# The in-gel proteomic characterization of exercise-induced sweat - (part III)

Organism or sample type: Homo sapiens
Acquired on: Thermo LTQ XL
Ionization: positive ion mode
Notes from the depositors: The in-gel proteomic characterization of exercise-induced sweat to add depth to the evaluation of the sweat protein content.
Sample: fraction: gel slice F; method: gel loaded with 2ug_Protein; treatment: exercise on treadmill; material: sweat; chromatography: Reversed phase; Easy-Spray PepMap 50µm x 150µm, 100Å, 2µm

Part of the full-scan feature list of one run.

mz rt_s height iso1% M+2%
1537.733 3150 6.5e3 - -
1412.096 3150 4.3e3 - -
1190.504 3158 2.9e4 - -
1587.673 3158 2.1e4 - -
483.352 3158 1.9e4 31 -
1595.003 3158 1.2e4 - -
1537.548 3158 9.5e3 - -
500.378 3158 7.0e3 - -
1539.373 3158 6.6e3 - -
416.035 3158 5.0e3 - -
514.215 3166 3.0e4 33 -
360.027 3166 8.4e3 - -
1112.980 3182 1.6e4 - -
1319.307 3182 7.2e3 - -
1412.926 3182 4.5e3 - -
1120.856 3182 3.3e3 - -
356.068 3190 1.6e4 - -
1381.581 3190 1.3e4 - -
1690.814 3190 8.8e3 - -
1120.187 3190 6.6e3 - -
1304.473 3190 4.4e3 - -
1191.508 3198 1.7e4 - -
1588.344 3198 1.5e4 - -
926.148 3198 6.4e3 - -
430.887 3198 5.9e3 - -
1299.999 3198 5.1e3 - -
925.148 3198 3.8e3 - -
1541.463 3214 9.3e3 - -
1115.979 3214 5.9e3 - -
1058.203 3222 3.7e4 26 -
1058.538 3222 3.2e4 - -
1058.872 3222 2.2e4 - -
505.103 3222 5.3e3 - -
999.274 3222 3.6e3 63 -
1691.006 3230 8.0e3 - -
930.984 3230 5.9e3 - -
393.297 3230 5.1e3 - -
1694.810 3230 3.9e3 - -
1169.579 3239 2.6e4 - -
1170.080 3239 1.7e4 - -
1537.193 3239 7.9e3 - -
1690.105 3239 5.3e3 - -
1691.409 3239 5.1e3 - -
872.183 3239 4.1e3 - -
578.125 3239 3.6e3 - -
358.065 3239 3.4e3 - -
1551.649 3239 3.3e3 - -
891.971 3239 3.3e3 - -
651.144 3239 2.5e3 - -
1537.822 3247 2.5e3 - -
415.036 3255 1.8e4 - -
1415.341 3255 3.5e3 - -
1210.361 3264 4.1e3 - -
446.145 3272 1.2e4 - -
456.139 3272 8.6e3 - -
434.158 3272 4.3e3 - -
401.166 3272 2.9e3 - -
397.207 3280 5.5e3 - -
1540.465 3280 3.1e3 - -
871.931 3288 6.5e3 - -
1695.212 3288 4.6e3 - -
1539.188 3288 4.6e3 - -
1541.557 3296 5.1e3 - -
1410.921 3296 3.7e3 - -
1695.015 3303 4.0e3 - -
489.054 3312 5.6e3 - -
872.181 3312 4.2e3 - -
506.102 3320 2.3e3 - -
369.242 3328 6.7e3 - -
427.245 3328 5.2e3 - -
929.983 3328 5.0e3 - -
1697.220 3328 4.6e3 - -
999.526 3328 4.4e3 - -
1411.921 3328 2.1e3 - -
1541.283 3336 4.4e3 - -
803.078 3336 2.4e3 - -
447.115 3343 4.5e3 - -
1410.509 3343 3.0e3 - -
353.247 3359 6.0e4 - -
424.305 3359 4.2e4 - -
429.260 3359 3.7e4 - -
389.268 3359 3.3e4 - -
371.257 3359 2.5e4 - -
435.234 3359 1.9e4 - -
577.125 3359 7.6e3 - -
1303.619 3367 4.3e3 - -
446.119 3375 6.7e3 - -
418.994 3375 6.1e3 - -
1537.548 3375 5.0e3 - -
520.138 3375 3.1e3 - -
1116.779 3375 2.1e3 - -
1359.817 3382 7.8e4 - -
1359.066 3382 7.6e4 157 -
1363.574 3382 4.9e4 50 -
1364.812 3382 3.4e4 35 -
1819.745 3382 3.3e4 49 -
1820.079 3382 3.2e4 - -
1819.411 3382 2.7e4 66 -
1818.095 3382 2.7e4 59 -
366.139 3382 2.3e4 - -
